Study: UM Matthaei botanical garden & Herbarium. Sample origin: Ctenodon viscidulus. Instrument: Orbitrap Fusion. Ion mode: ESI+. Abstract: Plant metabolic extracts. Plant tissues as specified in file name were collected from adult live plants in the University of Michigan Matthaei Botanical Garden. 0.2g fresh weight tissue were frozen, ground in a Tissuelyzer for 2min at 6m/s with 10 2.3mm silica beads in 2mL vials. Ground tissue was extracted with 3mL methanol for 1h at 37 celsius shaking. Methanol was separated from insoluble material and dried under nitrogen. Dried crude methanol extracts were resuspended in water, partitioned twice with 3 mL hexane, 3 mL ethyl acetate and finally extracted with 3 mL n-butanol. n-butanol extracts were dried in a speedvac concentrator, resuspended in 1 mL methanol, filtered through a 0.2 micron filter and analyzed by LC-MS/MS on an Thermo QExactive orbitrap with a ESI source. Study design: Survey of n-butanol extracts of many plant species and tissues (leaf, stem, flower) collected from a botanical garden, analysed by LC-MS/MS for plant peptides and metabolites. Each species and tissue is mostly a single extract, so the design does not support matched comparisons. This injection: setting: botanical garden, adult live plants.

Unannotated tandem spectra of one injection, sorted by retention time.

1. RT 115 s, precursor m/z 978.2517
109.0285 [4]
162.0549 [37]
190.0496 [42]
208.0604 [37]
333.0602 [100]
334.0926 [9]
352.1031 [5]

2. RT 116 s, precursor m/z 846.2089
109.0287 [6]
162.0547 [47]
190.0497 [40]
208.0602 [28]
333.0604 [100]
333.1003 [5]
334.0919 [6]

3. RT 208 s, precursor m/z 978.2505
109.0285 [7]
162.0549 [38]
190.0498 [41]
208.0604 [37]
333.0603 [100]
334.0926 [7]
336.2127 [6]
336.2549 [11]
352.1031 [7]
375.0690 [4]
670.5449 [5]
746.1503 [5]
746.2643 [4]

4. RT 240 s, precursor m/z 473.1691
265.1117 [9]
283.1214 [38]
301.1322 [31]
307.1221 [6]
325.1320 [6]
367.1432 [6]
409.1517 [7]
427.1638 [100]
445.1753 [4]
473.1701 [54]

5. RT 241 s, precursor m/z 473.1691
265.1118 [5]
283.1212 [37]
301.1321 [30]
307.1221 [7]
325.1333 [5]
409.1526 [9]
427.1641 [100]
445.1751 [7]
473.1696 [53]

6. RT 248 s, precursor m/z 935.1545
367.0123 [6]
385.0229 [36]
397.0244 [12]
403.0334 [100]
415.0322 [54]
421.0429 [17]
427.0344 [21]
433.0441 [36]
445.0458 [21]
451.0331 [9]
469.0452 [12]
487.0547 [37]
505.0649 [66]
677.0582 [7]
695.0693 [74]
713.0850 [8]
725.0878 [9]
815.1078 [34]

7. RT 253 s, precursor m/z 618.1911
60.0564 [99]
142.0863 [11]
168.0770 [15]
186.0877 [9]
209.0807 [12]
211.0967 [10]
235.0993 [7]
271.0602 [23]
297.0762 [43]
323.0545 [12]
378.0963 [10]
379.0808 [27]
396.1082 [24]
397.0916 [100]
420.1198 [19]
438.1307 [30]
456.1421 [48]
618.1942 [30]

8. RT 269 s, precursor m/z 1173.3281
313.0703 [21]
381.0970 [11]
397.0911 [6]
399.1068 [12]
415.1021 [22]
417.1174 [100]
433.1127 [92]
579.1696 [16]
595.1647 [14]

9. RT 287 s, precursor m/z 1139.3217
383.1124 [7]
401.1229 [100]
415.1023 [60]
563.1773 [10]

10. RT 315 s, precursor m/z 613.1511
81.9240 [5]
82.9045 [5]
102.8968 [4]
114.0076 [5]
126.0788 [6]
137.0595 [6]
144.0018 [5]
151.0383 [5]
167.0703 [9]
181.0489 [7]
191.0712 [5]
319.0582 [10]
419.0744 [16]
451.1003 [100]
613.1519 [83]

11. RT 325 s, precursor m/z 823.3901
149.0962 [6]
167.1067 [5]
177.0546 [100]
321.0971 [8]
339.1076 [10]
367.2257 [14]
449.2686 [19]
467.2773 [9]
485.2903 [45]

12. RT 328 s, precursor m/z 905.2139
85.0289 [6]
299.0546 [15]
311.0548 [51]
312.0625 [100]
313.0698 [5]
328.0582 [4]
329.0653 [24]
353.0649 [20]
383.0757 [11]
395.0753 [11]
413.0861 [16]
431.0964 [10]
755.1571 [5]
785.1687 [4]
887.2049 [4]

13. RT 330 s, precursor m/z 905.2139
85.0290 [7]
298.0437 [6]
299.0548 [16]
311.0544 [66]
312.0625 [100]
313.0699 [7]
329.0647 [24]
352.0603 [5]
353.0635 [18]
365.0655 [5]
383.0736 [9]
394.0638 [5]
395.0768 [17]
413.0851 [21]
431.0948 [16]
755.1606 [7]
785.1688 [7]
839.1834 [5]

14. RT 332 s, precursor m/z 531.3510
313.0698 [5]
351.2868 [2]
367.0810 [14]
369.0590 [3]
369.0998 [5]
385.0533 [3]
385.0928 [36]
531.3508 [100]

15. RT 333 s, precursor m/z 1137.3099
271.0605 [17]
283.0598 [17]
299.0546 [52]
313.0702 [19]
323.0549 [10]
363.0854 [38]
379.0803 [29]
381.0963 [97]
397.0916 [27]
399.1062 [11]
415.1008 [17]
479.1348 [18]
497.1450 [53]
513.1388 [19]
777.1781 [21]
795.1926 [42]
813.1999 [100]
975.2571 [45]

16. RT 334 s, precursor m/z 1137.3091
271.0603 [16]
283.0583 [27]
297.0770 [13]
299.0550 [54]
311.0550 [10]
313.0709 [25]
337.0702 [14]
363.0862 [33]
379.0804 [42]
381.0967 [94]
397.0919 [32]
399.1062 [14]
497.1443 [47]
513.1381 [15]
777.1834 [22]
795.1918 [31]
813.1995 [100]
975.2554 [38]

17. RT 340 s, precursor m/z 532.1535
247.0598 [7]
248.0629 [6]
367.0810 [30]
368.0843 [100]
385.0913 [7]
386.0951 [22]
532.1530 [15]

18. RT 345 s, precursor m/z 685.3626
177.0547 [7]
267.1731 [18]
285.1848 [91]
313.2153 [4]
336.3178 [6]
407.3290 [19]
425.3412 [100]
443.3519 [72]
533.0242 [4]
670.4139 [5]

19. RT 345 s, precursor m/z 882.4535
217.1779 [4]
277.0759 [4]
285.1868 [5]
287.2009 [11]
315.2321 [5]
336.3277 [7]
342.8247 [4]
407.3320 [20]
425.3416 [100]
443.3516 [56]
712.9645 [4]
746.1836 [6]

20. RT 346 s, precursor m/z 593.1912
271.0607 [12]
297.0762 [13]
299.0550 [61]
311.0537 [24]
313.0711 [69]
341.0659 [15]
343.0841 [8]
345.0594 [11]
371.0775 [15]
379.0807 [10]
397.0923 [96]
399.1031 [8]
415.1021 [100]
429.1177 [16]
431.0956 [41]
447.1299 [85]
561.1569 [10]
593.1879 [48]

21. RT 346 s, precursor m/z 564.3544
82.8900 [2]
297.0772 [2]
298.0791 [2]
340.0881 [2]
384.1166 [7]
401.1236 [10]
402.1267 [40]
418.1191 [5]
478.3138 [2]
546.3469 [2]
549.3540 [2]
555.5597 [2]
564.3545 [100]

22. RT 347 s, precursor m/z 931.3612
211.0970 [7]
257.1528 [5]
271.0578 [8]
293.1747 [7]
299.0543 [10]
311.0546 [7]
313.0693 [17]
329.0654 [18]
336.3438 [5]
397.0918 [11]
415.1021 [100]
561.1569 [19]
587.2302 [8]
605.2361 [18]
623.2483 [47]
769.3036 [16]
785.2950 [10]
931.3556 [13]

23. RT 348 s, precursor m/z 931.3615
151.0756 [7]
289.1788 [6]
293.1736 [6]
299.0551 [13]
311.0557 [8]
311.1851 [6]
313.0711 [15]
329.0651 [15]
379.0809 [5]
397.0907 [15]
415.1024 [100]
561.1583 [24]
569.2204 [8]
605.2375 [13]
623.2488 [41]
769.3030 [12]
785.3036 [14]
931.3608 [12]

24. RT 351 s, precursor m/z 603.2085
271.0596 [16]
367.0811 [100]
441.1547 [34]
457.1121 [5]

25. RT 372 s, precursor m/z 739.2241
177.0549 [9]
339.0864 [31]
365.0998 [8]
383.1122 [100]
545.1650 [6]
577.1682 [28]
739.2194 [12]

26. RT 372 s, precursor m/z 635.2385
271.0581 [4]
283.0598 [6]
299.0553 [24]
311.0551 [10]
313.0706 [52]
336.3507 [7]
336.3860 [5]
351.0872 [4]
353.0667 [4]
371.0766 [15]
379.0827 [8]
397.0918 [100]
415.1021 [77]
440.1425 [10]
471.1644 [8]
489.1765 [11]
561.1597 [9]

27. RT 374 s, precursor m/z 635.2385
283.0602 [4]
299.0554 [26]
311.0551 [5]
313.0706 [52]
336.3638 [6]
371.0750 [13]
397.0918 [100]
399.1066 [6]
401.1230 [7]
410.1316 [13]
415.1021 [73]
489.1732 [17]
561.1581 [9]

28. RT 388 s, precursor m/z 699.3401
147.8139 [5]
188.1125 [4]
188.8660 [4]
285.1848 [8]
381.2825 [6]
395.2950 [11]
413.3043 [14]
439.3214 [47]
457.3306 [100]
459.1357 [6]
489.6882 [4]
523.3022 [10]
553.5219 [5]

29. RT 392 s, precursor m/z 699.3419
95.0857 [5]
123.0805 [6]
139.0755 [9]
161.1322 [4]
175.1120 [6]
336.3431 [4]
336.3822 [7]
336.4174 [7]
409.3082 [7]
421.3076 [17]
427.3199 [4]
439.3201 [72]
457.3308 [100]
555.4910 [4]

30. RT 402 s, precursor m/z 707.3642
93.0049 [5]
96.9471 [5]
152.0670 [4]
337.3384 [5]
453.3002 [47]
471.3086 [9]
513.3241 [11]
531.3311 [100]

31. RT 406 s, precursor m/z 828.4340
83.0352 [5]
86.0972 [5]
140.8770 [7]
166.0501 [6]
177.1631 [6]
184.0595 [32]
184.0736 [100]
342.0815 [44]
439.3207 [8]
457.3300 [31]
747.2779 [11]
747.3942 [8]

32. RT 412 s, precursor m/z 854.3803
97.0287 [17]
135.0800 [7]
159.0288 [24]
187.1482 [22]
201.1631 [7]
203.1427 [11]
219.1376 [7]
221.1535 [8]
233.1516 [8]
235.1692 [11]
247.1694 [12]
261.0225 [12]
261.1862 [7]
391.2982 [24]
409.3097 [85]
411.3253 [20]
437.3048 [43]
455.3156 [100]

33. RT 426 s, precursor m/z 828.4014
141.0183 [24]
159.0292 [12]
177.0390 [14]
177.1643 [5]
184.0733 [100]
187.0238 [5]
187.1482 [7]
203.1797 [12]
205.1588 [6]
247.1690 [5]
261.1847 [6]
393.3134 [19]
395.3300 [8]
411.3256 [17]
421.3097 [11]
439.3208 [21]
457.3311 [55]
787.3526 [5]

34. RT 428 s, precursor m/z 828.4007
85.0290 [6]
86.0969 [4]
141.0183 [20]
159.0288 [9]
177.0394 [8]
184.0733 [100]
187.0235 [5]
187.1484 [8]
203.1789 [10]
205.1593 [5]
247.1684 [5]
377.3226 [4]
393.3146 [16]
395.3311 [6]
411.3241 [14]
421.3098 [11]
439.3204 [20]
457.3304 [40]

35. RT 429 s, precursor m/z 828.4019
141.0183 [12]
177.0389 [4]
184.0733 [100]
203.1796 [5]
393.3146 [5]
411.3262 [6]
439.3204 [7]
457.3310 [17]

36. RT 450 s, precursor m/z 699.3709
479.3496 [26]
523.3396 [100]
564.3646 [6]
699.3676 [83]

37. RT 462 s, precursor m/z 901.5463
545.2178 [7]
547.2332 [13]
563.2286 [43]
573.2126 [4]
591.2220 [8]
605.2385 [24]
607.2546 [15]
622.2416 [18]
623.2491 [100]
883.5334 [9]
901.5383 [64]

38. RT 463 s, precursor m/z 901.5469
545.2169 [8]
547.2335 [12]
563.2284 [40]
591.2226 [6]
605.2391 [24]
607.2546 [14]
622.2408 [17]
623.2493 [100]
873.5476 [4]
883.5347 [8]
901.5391 [64]

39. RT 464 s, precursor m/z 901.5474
545.2183 [8]
547.2336 [13]
563.2286 [40]
573.2105 [6]
591.2204 [6]
605.2392 [28]
607.2543 [14]
622.2413 [18]
623.2495 [100]
873.5495 [5]
883.5354 [10]
901.5403 [66]

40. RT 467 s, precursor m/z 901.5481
545.2170 [9]
547.2331 [13]
563.2286 [39]
573.2098 [4]
591.2214 [9]
605.2397 [27]
607.2547 [14]
622.2407 [17]
623.2495 [100]
873.5462 [4]
883.5353 [10]
901.5400 [67]

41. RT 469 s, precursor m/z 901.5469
545.2180 [7]
547.2338 [11]
563.2283 [41]
573.2128 [5]
591.2209 [7]
605.2392 [28]
607.2550 [15]
622.2411 [17]
623.2494 [100]
883.5369 [8]
901.5399 [69]

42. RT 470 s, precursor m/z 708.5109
81.0704 [5]
95.0861 [4]
184.0737 [5]
439.2026 [11]
495.2657 [95]
551.3286 [100]
607.3909 [93]
663.4535 [59]

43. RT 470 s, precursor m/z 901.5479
545.2180 [9]
547.2337 [12]
563.2285 [43]
573.2137 [6]
591.2209 [9]
605.2392 [28]
607.2559 [15]
622.2410 [19]
623.2493 [100]
873.5500 [4]
883.5362 [10]
901.5404 [74]

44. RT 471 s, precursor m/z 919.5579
367.0931 [13]
385.1030 [22]
458.1705 [23]
547.2336 [12]
563.2281 [27]
573.2114 [15]
581.2354 [33]
591.2232 [23]
595.2550 [23]
605.2346 [18]
607.2518 [22]
609.2321 [35]
623.2492 [74]
625.2670 [14]
640.2491 [22]
641.2603 [100]
901.5431 [23]
919.5505 [68]

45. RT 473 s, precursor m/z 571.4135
81.0704 [32]
95.0860 [71]
107.0859 [31]
109.1014 [57]
121.1013 [48]
123.1170 [58]
131.0492 [57]
133.1013 [30]
135.1169 [30]
149.1326 [30]
161.1327 [29]
189.1635 [32]
217.1590 [28]
219.1741 [42]
231.2106 [100]
269.2261 [47]
405.3513 [91]
423.3615 [88]

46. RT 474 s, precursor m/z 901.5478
545.2183 [8]
547.2333 [12]
563.2283 [40]
573.2123 [6]
591.2208 [7]
605.2390 [27]
607.2549 [14]
622.2410 [18]
623.2491 [100]
873.5536 [5]
883.5386 [9]
901.5414 [71]

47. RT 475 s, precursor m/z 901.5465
545.2175 [7]
547.2336 [12]
563.2286 [38]
573.2123 [6]
591.2218 [7]
605.2390 [29]
607.2548 [15]
622.2411 [19]
623.2493 [100]
873.5535 [4]
883.5369 [8]
901.5405 [68]

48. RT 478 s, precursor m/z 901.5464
545.2186 [8]
547.2335 [11]
563.2283 [38]
573.2124 [6]
591.2201 [7]
605.2394 [26]
607.2552 [13]
622.2411 [17]
623.2492 [100]
873.5555 [4]
883.5384 [10]
901.5410 [70]

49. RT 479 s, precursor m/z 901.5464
545.2184 [9]
547.2334 [10]
563.2283 [40]
573.2124 [5]
591.2197 [8]
605.2393 [30]
607.2547 [14]
622.2412 [19]
623.2493 [100]
873.5528 [5]
883.5370 [11]
901.5414 [74]

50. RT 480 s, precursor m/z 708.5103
439.2027 [12]
495.2655 [95]
551.3281 [96]
607.3906 [100]
663.4529 [62]
708.5120 [6]

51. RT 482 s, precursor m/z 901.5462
545.2180 [7]
547.2341 [12]
563.2283 [40]
573.2131 [6]
591.2209 [8]
605.2391 [27]
607.2548 [12]
622.2411 [17]
623.2493 [100]
873.5513 [5]
883.5365 [10]
901.5397 [71]

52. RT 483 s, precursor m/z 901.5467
545.2181 [7]
547.2340 [11]
563.2286 [39]
573.2112 [5]
591.2213 [7]
605.2389 [27]
607.2553 [12]
622.2405 [19]
623.2494 [100]
883.5345 [11]
901.5399 [77]

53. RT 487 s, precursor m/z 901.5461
545.2184 [8]
547.2339 [11]
563.2285 [38]
573.2129 [5]
591.2204 [8]
605.2393 [26]
607.2546 [12]
622.2412 [18]
623.2493 [100]
873.5511 [4]
883.5386 [12]
901.5392 [83]

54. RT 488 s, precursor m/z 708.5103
439.2048 [11]
495.2656 [91]
551.3283 [100]
607.3907 [91]
663.4529 [64]
708.5165 [5]

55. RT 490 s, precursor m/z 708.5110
439.2026 [12]
495.2656 [91]
551.3286 [100]
607.3909 [87]
663.4531 [58]
708.5173 [5]

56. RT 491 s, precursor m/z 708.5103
439.2020 [9]
495.2654 [92]
551.3280 [100]
607.3905 [91]
663.4529 [62]

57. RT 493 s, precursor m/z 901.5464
545.2175 [7]
547.2339 [10]
563.2285 [41]
573.2122 [5]
591.2212 [8]
605.2390 [28]
607.2551 [10]
622.2410 [20]
623.2491 [100]
883.5359 [11]
901.5377 [80]

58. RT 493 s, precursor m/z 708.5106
439.2030 [13]
495.2655 [94]
551.3280 [100]
607.3905 [93]
663.4528 [65]
708.5191 [7]

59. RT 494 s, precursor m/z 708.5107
439.2033 [13]
495.2656 [89]
551.3279 [100]
607.3906 [97]
663.4531 [69]
708.5179 [6]

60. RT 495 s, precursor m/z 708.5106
439.2031 [11]
495.2656 [90]
551.3282 [100]
607.3907 [92]
663.4528 [63]

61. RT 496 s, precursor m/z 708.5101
439.2038 [10]
495.2655 [88]
551.3279 [100]
607.3907 [89]
663.4528 [62]

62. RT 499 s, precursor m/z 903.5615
503.2432 [6]
521.2564 [4]
537.2496 [17]
538.2571 [13]
547.2330 [7]
565.2444 [18]
581.2755 [7]
591.2598 [6]
593.2377 [5]
597.2709 [6]
606.2462 [7]
607.2544 [32]
609.2712 [5]
624.2544 [12]
625.2648 [84]
885.5502 [32]
903.5535 [100]

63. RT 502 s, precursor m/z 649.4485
131.1067 [6]
177.0882 [89]
193.1196 [35]
207.0988 [50]
223.1301 [100]
253.1405 [62]
269.1718 [9]
283.1509 [5]
299.1825 [9]
369.2241 [5]

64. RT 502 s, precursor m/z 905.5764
95.0855 [4]
539.2495 [5]
566.2424 [4]
567.2602 [59]
608.2527 [4]
609.2506 [8]
626.2723 [50]
627.2811 [100]
887.5518 [5]
905.5690 [100]

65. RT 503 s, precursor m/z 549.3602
57.0707 [4]
71.0860 [4]
97.1015 [5]
131.1067 [4]
163.0725 [34]
177.0882 [100]
179.1040 [11]
193.1199 [10]
207.0988 [97]
209.1142 [10]
223.1300 [47]
239.1250 [22]
253.1405 [84]
269.1355 [15]
283.1509 [11]
315.1772 [13]
369.2244 [6]

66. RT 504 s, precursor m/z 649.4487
131.1068 [5]
177.0883 [97]
193.1197 [38]
207.0989 [51]
223.1301 [100]
253.1406 [57]
269.1715 [8]
299.1821 [8]
369.2232 [6]

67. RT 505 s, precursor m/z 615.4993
67.0549 [49]
81.0704 [85]
93.0703 [43]
95.0859 [99]
109.1014 [86]
121.1012 [55]
123.1168 [56]
135.1168 [57]
149.1324 [52]
161.1324 [47]
259.2059 [49]
261.2213 [72]
335.2573 [83]
337.2730 [100]
467.2573 [44]
553.3317 [57]
585.3557 [51]
597.4898 [81]

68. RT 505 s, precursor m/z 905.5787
567.2603 [54]
595.2532 [4]
609.2436 [7]
626.2725 [45]
627.2810 [100]
905.5726 [78]

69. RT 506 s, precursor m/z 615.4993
67.0550 [10]
81.0704 [18]
95.0860 [22]
107.0859 [9]
109.1015 [16]
121.1013 [13]
123.1170 [9]
135.1169 [13]
147.1168 [10]
149.1327 [9]
161.1325 [8]
259.2051 [8]
261.2212 [16]
335.2578 [13]
337.2733 [24]
339.2901 [8]
597.4879 [16]
615.4918 [100]

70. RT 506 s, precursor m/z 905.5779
567.2604 [54]
608.2556 [4]
609.2412 [8]
626.2729 [43]
627.2809 [100]
905.5743 [77]

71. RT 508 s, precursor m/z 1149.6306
162.0760 [14]
261.0367 [13]
280.2634 [5]
298.2737 [7]
534.4881 [5]
552.4984 [100]
598.1375 [6]

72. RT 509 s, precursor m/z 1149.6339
162.0760 [14]
261.0368 [14]
280.2634 [5]
298.2738 [7]
534.4877 [5]
552.4986 [100]
598.1379 [5]

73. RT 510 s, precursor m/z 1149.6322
162.0760 [14]
261.0368 [12]
298.2736 [6]
534.4886 [5]
552.4985 [100]
598.1377 [5]

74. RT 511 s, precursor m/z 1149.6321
162.0760 [13]
261.0371 [12]
280.2637 [5]
298.2739 [7]
534.4885 [5]
552.4985 [100]
598.1387 [6]
